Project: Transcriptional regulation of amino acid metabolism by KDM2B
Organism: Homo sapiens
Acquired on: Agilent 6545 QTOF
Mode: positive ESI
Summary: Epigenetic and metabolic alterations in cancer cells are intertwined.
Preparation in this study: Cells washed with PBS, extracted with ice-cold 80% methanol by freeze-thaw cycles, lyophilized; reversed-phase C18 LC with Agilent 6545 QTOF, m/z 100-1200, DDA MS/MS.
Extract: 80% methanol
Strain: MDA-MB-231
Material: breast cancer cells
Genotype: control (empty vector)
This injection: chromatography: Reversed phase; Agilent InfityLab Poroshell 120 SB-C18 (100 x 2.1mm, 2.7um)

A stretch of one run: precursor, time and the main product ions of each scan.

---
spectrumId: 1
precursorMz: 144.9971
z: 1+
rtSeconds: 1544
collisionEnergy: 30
MZ: [144.9984, 130.9815, 65.9022, 68.9310]
RelativeIntensity: [100, 33, 27, 24]

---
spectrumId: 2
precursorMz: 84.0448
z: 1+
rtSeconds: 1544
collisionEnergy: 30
MZ: [84.0447, 56.0503, 55.0552, 71.9525, 56.9656]
RelativeIntensity: [100, 20, 3, 2, 1]

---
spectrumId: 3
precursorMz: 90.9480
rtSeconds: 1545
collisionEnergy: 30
MZ: [72.0818, 72.9380, 60.0452, 55.9354, 65.9072]
RelativeIntensity: [100, 42, 11, 11, 7]

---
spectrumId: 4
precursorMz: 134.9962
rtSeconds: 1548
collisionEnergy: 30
MZ: [107.0492, 84.9605, 95.0503, 91.0552, 97.0083, 55.9350, 79.9329]
RelativeIntensity: [100, 86, 39, 31, 25, 23, 20]

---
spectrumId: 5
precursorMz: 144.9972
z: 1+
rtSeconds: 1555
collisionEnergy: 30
MZ: [144.9984, 130.9829, 72.1515, 98.0608, 72.7475, 104.4999, 114.4875, 111.6764, 121.3214, 65.5575]
RelativeIntensity: [100, 43, 42, 27, 27, 27, 26, 24, 24, 21]

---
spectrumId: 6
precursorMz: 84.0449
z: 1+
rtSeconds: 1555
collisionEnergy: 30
MZ: [84.0447, 56.0503, 55.0552, 71.9525, 56.9656]
RelativeIntensity: [100, 20, 3, 2, 1]

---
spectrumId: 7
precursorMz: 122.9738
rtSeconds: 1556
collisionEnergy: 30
MZ: [95.0494, 80.0503, 96.0450, 81.0707, 79.0550, 90.9037, 67.0547]
RelativeIntensity: [100, 69, 53, 52, 51, 39, 36]

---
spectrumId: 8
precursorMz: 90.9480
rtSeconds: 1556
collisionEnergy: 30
MZ: [72.0819, 72.9380, 55.9354, 60.0452, 71.9305, 88.0426]
RelativeIntensity: [100, 44, 13, 10, 7, 6]

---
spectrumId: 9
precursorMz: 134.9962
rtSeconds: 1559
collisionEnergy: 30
MZ: [107.0502, 84.9605, 95.0494, 90.0184, 55.9354, 90.9490, 119.0385]
RelativeIntensity: [100, 64, 47, 34, 32, 30, 24]

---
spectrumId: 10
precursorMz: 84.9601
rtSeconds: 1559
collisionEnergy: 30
MZ: [56.0503, 84.9605, 56.9656, 71.9525, 67.0552, 68.0254]
RelativeIntensity: [100, 54, 14, 13, 7, 5]

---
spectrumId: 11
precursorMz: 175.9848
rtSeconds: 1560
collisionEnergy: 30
MZ: [88.0222, 130.0327, 117.9801, 114.9559, 131.0360, 161.0093, 115.9643, 116.9720, 132.9673, 89.0257, 86.0062, 161.9691, 94.0657, 62.9903]
RelativeIntensity: [100, 89, 11, 10, 5, 5, 4, 4, 4, 3, 3, 3, 2, 2]

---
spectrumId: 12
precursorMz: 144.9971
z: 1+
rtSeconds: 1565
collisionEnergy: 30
MZ: [144.9984, 71.6283, 130.9815, 63.7139, 94.1991, 63.3613, 51.3855, 61.1089]
RelativeIntensity: [100, 57, 49, 40, 31, 30, 29, 28]

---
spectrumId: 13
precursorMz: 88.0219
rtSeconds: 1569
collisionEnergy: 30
MZ: [70.0657, 72.9988, 56.0503, 69.0707, 68.0504, 60.0452]
RelativeIntensity: [100, 8, 4, 2, 2, 2]

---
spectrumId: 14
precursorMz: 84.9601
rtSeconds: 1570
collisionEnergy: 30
MZ: [56.0503, 84.9605, 71.9525, 56.9656, 67.0552, 68.0249]
RelativeIntensity: [100, 55, 17, 10, 6, 6]

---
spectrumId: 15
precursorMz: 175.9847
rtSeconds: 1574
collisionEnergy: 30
MZ: [88.0222, 130.0327, 117.9801, 114.9560, 115.9643, 131.0365, 161.0090, 89.0257, 116.9718, 86.0068, 132.9672, 161.9691]
RelativeIntensity: [100, 86, 9, 8, 5, 5, 5, 4, 3, 3, 3, 2]

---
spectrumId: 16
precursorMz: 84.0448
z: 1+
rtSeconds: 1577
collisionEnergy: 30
MZ: [84.0448, 56.0503, 55.0552, 71.9525, 56.9656, 67.0552, 55.8914]
RelativeIntensity: [100, 18, 3, 2, 1, 1, 1]

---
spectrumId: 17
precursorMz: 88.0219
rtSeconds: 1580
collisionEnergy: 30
MZ: [70.0657, 72.9988, 56.0502, 68.0504, 60.0452]
RelativeIntensity: [100, 8, 4, 3, 2]

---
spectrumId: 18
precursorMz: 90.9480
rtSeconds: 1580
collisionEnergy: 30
MZ: [72.0817, 72.9379, 60.0452, 74.9944]
RelativeIntensity: [100, 49, 15, 12]

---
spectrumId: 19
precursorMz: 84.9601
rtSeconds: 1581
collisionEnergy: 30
MZ: [56.0503, 84.9605, 56.9656, 71.9525, 67.0552]
RelativeIntensity: [100, 51, 16, 15, 12]

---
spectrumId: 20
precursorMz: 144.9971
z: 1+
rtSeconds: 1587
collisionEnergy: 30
MZ: [144.9984, 83.9301, 137.1772, 115.9478, 67.0177]
RelativeIntensity: [100, 39, 36, 35, 32]

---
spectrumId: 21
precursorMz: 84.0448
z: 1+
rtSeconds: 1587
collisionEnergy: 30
MZ: [84.0448, 56.0503, 55.0552, 56.9656, 71.9531]
RelativeIntensity: [100, 19, 2, 1, 1]

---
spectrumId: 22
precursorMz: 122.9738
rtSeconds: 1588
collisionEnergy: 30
MZ: [80.0503, 95.0494, 79.0550, 81.0707, 67.0547, 106.0302, 59.0412]
RelativeIntensity: [100, 95, 61, 60, 32, 30, 28]

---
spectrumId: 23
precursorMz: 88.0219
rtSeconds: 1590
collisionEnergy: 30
MZ: [70.0657, 72.9989, 56.0503]
RelativeIntensity: [100, 8, 4]

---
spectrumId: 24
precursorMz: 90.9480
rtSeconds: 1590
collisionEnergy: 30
MZ: [72.0817, 72.9380, 90.9482, 55.9354]
RelativeIntensity: [100, 44, 25, 16]

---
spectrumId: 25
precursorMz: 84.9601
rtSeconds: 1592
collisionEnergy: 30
MZ: [56.0503, 84.9605, 56.9656, 71.9525, 67.0552, 68.0254]
RelativeIntensity: [100, 59, 16, 12, 8, 4]

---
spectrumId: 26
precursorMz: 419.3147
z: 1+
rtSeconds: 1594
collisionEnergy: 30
MZ: [71.0863, 149.0232, 85.1018, 57.0710, 167.0332, 72.0893, 150.0273]
RelativeIntensity: [100, 87, 57, 47, 3, 3, 3]

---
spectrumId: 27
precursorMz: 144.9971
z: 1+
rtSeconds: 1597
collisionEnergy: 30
MZ: [144.9984, 98.0608, 111.9129, 135.9798]
RelativeIntensity: [100, 48, 39, 33]

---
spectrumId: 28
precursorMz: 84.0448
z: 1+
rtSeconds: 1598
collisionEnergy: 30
MZ: [84.0447, 56.0503, 55.0552, 71.9525, 56.9660, 67.0547, 50.9429]
RelativeIntensity: [100, 18, 2, 1, 1, 1, 1]

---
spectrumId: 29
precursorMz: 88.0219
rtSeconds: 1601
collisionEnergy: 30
MZ: [70.0657, 72.9987, 56.0502, 68.0504, 69.0707]
RelativeIntensity: [100, 9, 3, 3, 2]

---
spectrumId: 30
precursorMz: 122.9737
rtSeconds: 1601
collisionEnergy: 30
MZ: [80.0503, 95.0494, 81.0707, 96.0450, 90.9037, 67.0547, 79.0550, 112.9919]
RelativeIntensity: [100, 85, 74, 66, 57, 52, 44, 31]
